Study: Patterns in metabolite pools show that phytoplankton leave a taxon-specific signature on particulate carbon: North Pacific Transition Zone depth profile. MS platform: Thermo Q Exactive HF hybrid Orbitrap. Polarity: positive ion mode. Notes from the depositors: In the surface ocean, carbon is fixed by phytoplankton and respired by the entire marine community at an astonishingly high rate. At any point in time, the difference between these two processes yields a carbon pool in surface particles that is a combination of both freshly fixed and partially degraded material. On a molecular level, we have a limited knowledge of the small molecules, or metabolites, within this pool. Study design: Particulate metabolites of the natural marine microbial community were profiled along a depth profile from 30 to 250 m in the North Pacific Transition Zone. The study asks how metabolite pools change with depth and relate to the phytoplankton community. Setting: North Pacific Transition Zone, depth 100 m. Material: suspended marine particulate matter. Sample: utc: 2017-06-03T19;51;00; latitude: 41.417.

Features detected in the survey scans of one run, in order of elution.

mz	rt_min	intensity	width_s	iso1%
526.557	10.82	1.3e5	17	-
876.570	10.82	1.2e5	27	-
474.552	10.82	1.1e5	29	-
740.566	10.82	1.1e5	23	-
605.562	10.82	9.4e4	32	-
604.564	10.82	7.1e4	35	-
709.572	10.82	6.3e4	18	-
254.198	10.82	6.1e4	6	-
108.057	10.82	5.7e4	7	-
743.561	10.82	5.3e4	14	-
445.554	10.82	5.2e4	16	-
739.102	10.82	4.0e4	32	-
214.166	10.82	3.9e4	5	-
160.108	10.82	3.5e4	7	-
399.041	10.82	2.8e4	17	-
122.072	10.84	1.6e5	7	-
138.103	10.84	1.5e5	5	-
716.561	10.84	1.5e5	18	-
314.544	10.84	1.5e5	13	-
397.044	10.84	1.3e5	35	-
581.558	10.84	1.3e5	19	-
131.118	10.84	1.3e5	4	-
710.571	10.84	1.2e5	18	-
550.562	10.84	1.1e5	32	-
230.150	10.84	1.0e5	5	-
60.082	10.84	1.0e5	4	-
607.559	10.84	9.5e4	28	-
117.103	10.84	9.3e4	5	-
738.571	10.84	9.3e4	23	-
170.129	10.84	9.2e4	4	-
722.051	10.84	8.8e4	33	-
183.161	10.84	8.8e4	6	-
419.052	10.84	8.7e4	10	-
523.561	10.84	8.6e4	6	-
825.064	10.84	8.2e4	33	-
100.113	10.84	8.2e4	5	-
158.129	10.84	7.9e4	5	-
870.579	10.84	7.7e4	19	-
86.097	10.84	7.6e4	6	-
528.554	10.84	7.5e4	20	-
737.571	10.84	7.4e4	22	-
127.123	10.84	6.3e4	4	-
157.097	10.84	6.0e4	6	-
418.054	10.84	5.4e4	19	-
156.113	10.84	4.7e4	7	-
366.049	10.84	4.6e4	5	-
172.108	10.84	4.3e4	8	-
143.118	10.84	4.1e4	10	-
162.112	10.84	3.9e4	5	-
767.068	10.84	3.5e4	31	-
142.098	10.84	3.4e4	13	-
141.102	10.84	3.3e4	13	-
314.044	10.84	2.8e4	7	-
88.087	10.86	1.6e5	4	-
114.103	10.86	1.3e5	4	-
871.577	10.86	1.3e5	23	-
120.102	10.86	1.2e5	4	-
170.140	10.86	9.8e4	4	-
135.092	10.86	7.5e4	4	-
601.069	10.86	6.7e4	13	-
82.066	10.86	6.4e4	7	-
793.569	10.86	6.2e4	7	-
794.567	10.86	6.1e4	29	-
420.051	10.86	5.6e4	20	-
795.567	10.86	5.6e4	7	-
153.113	10.86	5.6e4	5	-
270.148	10.86	5.0e4	7	-
557.552	10.86	4.7e4	35	-
102.034	10.86	4.4e4	18	-
227.526	10.86	3.9e4	10	-
684.569	10.86	3.6e4	15	-
878.565	10.86	3.6e4	18	-
338.549	10.86	3.5e4	11	-
127.098	10.87	1.5e5	4	-
555.555	10.87	1.5e5	26	-
739.568	10.87	1.2e5	19	-
100.087	10.87	1.1e5	5	-
122.547	10.87	9.0e4	13	-
576.565	10.87	6.9e4	20	-
199.014	10.87	4.3e4	28	-
790.574	10.87	3.4e4	10	-
423.546	10.89	4.9e4	28	-
284.048	10.90	3.7e4	23	-
744.560	10.90	2.9e4	9	-
170.958	10.90	2.6e4	17	-
209.987	10.92	1.3e5	21	-
524.560	10.92	1.3e5	25	-
577.563	10.92	1.1e5	10	-
211.984	10.92	1.0e5	18	-
661.061	10.92	5.2e4	15	-
603.566	10.92	3.9e4	14	-
174.995	10.92	3.8e4	22	-
602.068	10.93	8.7e4	26	-
791.571	10.93	5.1e4	24	-
286.045	10.93	5.0e4	37	-
736.574	10.93	4.6e4	20	-
448.551	10.93	2.6e4	8	-
502.052	10.95	9.0e4	17	-
608.558	10.95	7.3e4	27	-
178.041	10.95	3.9e4	40	-
686.565	10.95	3.8e4	10	-
583.555	10.95	3.6e4	17	-
766.068	10.95	3.6e4	7	-
291.038	10.95	3.4e4	30	-
613.052	10.95	3.4e4	32	-
496.062	10.95	3.3e4	17	-
688.562	10.95	2.3e4	6	-
875.571	10.97	1.6e5	23	-
525.559	10.97	1.4e5	23	-
741.565	10.97	1.0e5	18	70
582.556	10.97	5.9e4	19	-
507.046	10.97	2.7e4	19	-
683.570	10.97	2.7e4	4	-
548.066	10.98	1.1e5	30	-
556.554	10.98	9.4e4	17	-
475.551	10.98	8.2e4	11	-
339.547	10.98	3.8e4	23	-
657.064	10.98	2.6e4	5	-
872.576	11.00	1.5e5	23	-
422.547	11.00	1.3e5	32	-
470.558	11.00	1.2e5	30	-
527.556	11.00	9.7e4	24	-
815.079	11.00	8.4e4	19	-
717.561	11.00	8.3e4	24	-
309.551	11.00	7.1e4	18	-
877.569	11.00	6.9e4	30	-
666.055	11.00	6.4e4	27	-
362.555	11.00	6.2e4	7	-
447.551	11.00	5.7e4	28	-
343.042	11.00	5.1e4	37	-
827.060	11.00	3.5e4	23	-
663.058	11.00	3.4e4	7	-
422.048	11.00	3.2e4	15	-
708.176	11.00	2.7e4	18	-
611.054	11.01	1.6e5	33	39
452.045	11.01	1.0e5	37	-
446.553	11.01	6.6e4	18	-
396.046	11.01	5.0e4	16	-
421.049	11.01	4.7e4	31	-
367.048	11.01	3.2e4	11	-
654.072	11.03	6.0e4	47	-
117.055	11.03	3.8e4	10	-
755.096	11.05	2.8e4	9	-
347.145	11.06	7.1e4	5	-
168.961	11.06	4.4e4	9	-
245.113	11.08	1.5e5	7	-
812.140	11.08	1.3e5	12	29
120.066	11.08	1.1e5	5	-
158.981	11.08	8.0e4	21	-
144.102	11.08	4.4e4	19	-
539.227	11.08	3.5e4	15	-
722.017	11.08	3.2e4	6	-
128.093	11.08	3.0e4	24	-
186.106	11.08	2.7e4	5	-
135.048	11.08	2.5e4	14	-
203.103	11.08	2.4e4	7	-
131.082	11.09	1.1e5	33	-
242.115	11.09	7.3e4	7	-
716.025	11.09	5.7e4	6	-
126.895	11.09	5.2e4	25	-
230.006	11.09	4.9e4	6	-
190.119	11.09	4.4e4	5	-
447.692	11.09	4.1e4	22	-
439.211	11.09	3.8e4	22	-
126.055	11.09	3.5e4	147	-
134.100	11.09	3.5e4	7	-
173.092	11.09	3.1e4	17	-
88.087	11.09	3.0e4	13	-
254.101	11.09	3.0e4	6	-
130.086	11.11	1.4e5	9	-
214.943	11.11	1.3e5	18	-
177.010	11.11	8.9e4	24	-
233.872	11.11	7.6e4	19	-
213.074	11.11	6.2e4	6	-
231.875	11.11	6.1e4	18	-
158.081	11.11	5.1e4	7	-
400.067	11.11	4.8e4	6	-
327.045	11.11	4.8e4	20	-
249.050	11.11	4.4e4	5	-
173.916	11.11	4.3e4	9	-
367.071	11.11	4.3e4	7	-
137.038	11.11	4.2e4	6	-
89.035	11.11	3.8e4	94	-
113.035	11.11	3.4e4	110	-
210.112	11.11	3.4e4	6	-
271.033	11.11	3.3e4	4	-
337.983	11.11	3.2e4	28	-
179.007	11.11	3.1e4	17	-
198.862	11.11	2.8e4	27	-
235.869	11.11	2.7e4	7	-
220.034	11.11	2.7e4	7	-
250.129	11.11	2.6e4	6	-
192.113	11.11	2.5e4	17	-
289.962	11.11	2.5e4	5	-
115.958	11.11	2.5e4	4	-
200.128	11.11	2.3e4	6	-
127.098	11.11	2.3e4	10	-
210.076	11.12	1.1e5	7	-
216.940	11.12	8.7e4	11	-
234.969	11.12	7.3e4	24	-
94.113	11.12	6.7e4	16	-
236.966	11.12	5.7e4	22	-
193.942	11.12	4.8e4	18	-
60.056	11.12	4.1e4	145	-
253.898	11.12	4.0e4	25	-
146.081	11.12	3.9e4	24	-
212.895	11.12	3.8e4	22	-
138.907	11.12	3.7e4	31	-
195.940	11.12	3.7e4	24	-
164.930	11.12	3.0e4	23	-
287.965	11.12	2.3e4	5	-
343.055	11.14	9.3e4	7	-
218.037	11.14	6.3e4	27	-
215.103	11.14	3.2e4	63	-
143.011	11.14	2.6e4	20	-
223.096	11.14	2.5e4	22	-
148.043	11.15	6.3e4	7	-
336.088	11.15	4.9e4	8	-
211.300	11.15	3.9e4	22	-
284.161	11.15	3.0e4	20	-
182.060	11.15	2.6e4	26	-
76.076	11.17	4.2e4	97	-
152.029	11.17	3.1e4	7	-
395.941	11.18	2.5e4	14	-
270.279	11.18	2.4e4	7	-
130.047	11.20	9.5e4	9	-
280.092	11.20	8.5e4	9	-
104.107	11.20	8.4e4	15	-
94.042	11.20	5.5e4	12	-
251.901	11.20	4.4e4	24	-
93.045	11.20	2.8e4	29	-
201.038	11.22	1.3e5	12	-
192.087	11.22	5.6e4	12	-
174.011	11.22	4.6e4	9	-
158.071	11.22	4.6e4	11	-
368.162	11.22	4.5e4	10	-
343.978	11.22	4.4e4	33	-
178.059	11.22	3.8e4	9	-
345.974	11.22	3.3e4	27	-
291.830	11.22	2.9e4	16	-
141.001	11.22	2.7e4	25	-
293.039	11.22	2.7e4	26	-
128.107	11.22	2.7e4	34	-
401.936	11.22	2.5e4	18	-
113.084	11.22	2.4e4	11	-
193.053	11.23	7.2e4	9	-
587.249	11.23	2.8e4	13	-
227.529	11.23	2.5e4	11	-
147.113	11.25	4.7e4	77	-
134.081	11.25	2.7e4	23	-
334.023	11.26	3.1e4	27	-
407.027	11.26	2.9e4	23	-
505.120	11.26	2.8e4	24	-
354.036	11.26	2.5e4	18	-
130.065	11.26	2.4e4	7	-
124.898	11.28	4.7e4	25	-
63.067	11.28	3.5e4	32	-
561.082	11.28	2.5e4	14	-
309.997	11.28	2.4e4	24	-
220.118	11.30	9.8e4	9	-
84.043	11.30	6.5e4	25	-
153.066	11.30	3.6e4	210	-
204.053	11.30	2.9e4	13	-
150.092	11.30	2.4e4	23	-
294.033	11.31	1.2e5	33	-
142.948	11.31	3.6e4	20	-
409.950	11.31	3.6e4	29	-
140.904	11.31	2.4e4	24	-
349.994	11.33	1.1e5	31	-
123.113	11.33	8.7e4	24	-
503.124	11.33	6.4e4	31	-
405.030	11.33	3.3e4	25	-
189.087	11.33	2.6e4	19	-
191.128	11.33	2.6e4	24	-
347.072	11.34	4.6e4	26	-
134.071	11.34	4.5e4	115	-
197.037	11.34	3.3e4	25	-
424.186	11.34	3.2e4	61	-
105.045	11.34	2.6e4	37	-
200.103	11.34	2.5e4	30	-
138.055	11.36	8.7e4	215	-
139.027	11.36	8.2e4	15	-
64.065	11.36	5.3e4	40	-
336.181	11.36	2.9e4	13	-
126.092	11.36	2.9e4	38	-
159.044	11.36	2.7e4	31	-
407.953	11.38	3.7e4	27	-
167.045	11.38	3.1e4	18	-
115.050	11.38	3.0e4	35	-
446.168	11.38	2.8e4	34	-
351.991	11.39	7.8e4	31	-
295.130	11.39	3.4e4	29	-
170.092	11.39	2.9e4	33	-
336.326	11.39	2.5e4	19	-
177.113	11.41	2.9e4	67	-
172.097	11.41	2.5e4	33	-
136.087	11.42	1.0e5	210	-
146.092	11.42	9.3e4	12	-
300.192	11.42	5.6e4	37	-
348.070	11.42	2.8e4	4	-
96.058	11.42	2.5e4	19	-
103.087	11.44	8.8e4	48	-
174.113	11.44	2.6e4	15	-
587.249	11.45	3.0e4	16	-
339.621	11.47	4.0e4	24	-
193.053	11.47	4.0e4	8	-
294.952	11.47	3.7e4	30	-
85.077	11.47	3.3e4	20	-
192.138	11.47	3.2e4	33	-
150.113	11.47	3.1e4	141	-
279.019	11.47	3.1e4	13	-
227.139	11.47	2.9e4	35	-
359.092	11.47	2.8e4	13	-
148.004	11.48	1.2e5	13	-
285.030	11.48	8.8e4	40	-
154.134	11.48	7.8e4	8	-
381.074	11.48	7.6e4	11	-
214.107	11.48	6.8e4	8	-
132.066	11.48	6.1e4	14	-
188.092	11.48	5.4e4	9	-
195.121	11.48	4.5e4	98	-
136.062	11.48	4.4e4	101	-
193.109	11.48	3.7e4	97	-
445.274	11.48	3.1e4	37	-
145.076	11.48	3.1e4	230	-
210.113	11.48	2.7e4	131	-
246.022	11.48	2.6e4	8	-
175.108	11.48	2.5e4	10	-
164.118	11.48	2.3e4	19	-
63.058	11.50	7.9e4	43	-
184.108	11.50	5.9e4	15	-
210.087	11.50	5.1e4	208	-
168.113	11.50	4.3e4	148	-
157.097	11.50	3.7e4	214	-
332.076	11.50	3.6e4	14	-
414.989	11.50	3.4e4	38	-
250.111	11.52	6.4e4	8	-
357.098	11.52	5.0e4	40	-
165.008	11.52	4.8e4	34	-
212.895	11.52	3.4e4	33	-
210.076	11.52	3.1e4	32	-
176.082	11.52	2.9e4	32	-
133.076	11.52	2.5e4	8	-
265.104	11.52	2.5e4	11	-
159.113	11.52	2.5e4	13	-
137.107	11.52	2.4e4	7	-
439.033	11.52	2.4e4	13	-
174.011	11.53	1.1e5	12	-
152.029	11.53	9.6e4	13	-
140.047	11.53	5.1e4	8	-
167.049	11.53	2.6e4	13	-
113.060	11.53	2.6e4	21	-
143.049	11.53	2.5e4	12	-
127.062	11.55	5.2e4	107	-
303.119	11.55	4.3e4	8	-
218.103	11.55	2.8e4	29	-
128.018	11.55	2.4e4	12	-
224.128	11.56	1.1e5	656	-
123.092	11.56	6.2e4	205	-
228.123	11.56	5.9e4	55	-
151.098	11.56	5.8e4	214	-
385.099	11.56	5.0e4	12	-
139.050	11.56	4.7e4	171	-
187.108	11.56	3.5e4	164	-
158.092	11.56	3.1e4	39	-
196.108	11.56	2.8e4	90	-
177.077	11.56	2.8e4	21	-
192.113	11.56	2.6e4	36	-
172.116	11.58	1.3e5	168	-
444.271	11.58	1.2e5	42	-
231.134	11.58	1.2e5	132	-
313.045	11.58	5.5e4	40	-
251.985	11.58	3.3e4	104	-
150.027	11.58	3.2e4	24	-
119.084	11.58	3.0e4	100	-
172.153	11.58	2.6e4	66	-
106.087	11.59	1.4e5	209	-
163.098	11.59	6.6e4	207	-
187.127	11.59	4.6e4	169	-
175.098	11.59	3.1e4	219	-
161.092	11.59	2.8e4	39	-
175.087	11.59	2.5e4	28	-
180.113	11.61	3.8e4	173	-
126.075	11.61	3.3e4	173	-
182.093	11.61	2.7e4	22	-
98.097	11.61	2.6e4	38	-
627.304	11.61	2.3e4	7	-
225.207	11.62	8.2e4	210	-
210.160	11.62	8.0e4	260	-
113.091	11.62	7.2e4	138	-
148.087	11.62	5.7e4	169	-
232.119	11.62	4.4e4	71	-
110.027	11.62	3.9e4	5	-
162.103	11.62	3.7e4	145	-
107.061	11.62	3.7e4	110	-
150.066	11.62	3.4e4	61	-
234.134	11.62	3.3e4	124	-
120.056	11.62	3.0e4	7	-
256.166	11.62	2.6e4	26	-
154.086	11.62	2.5e4	56	-
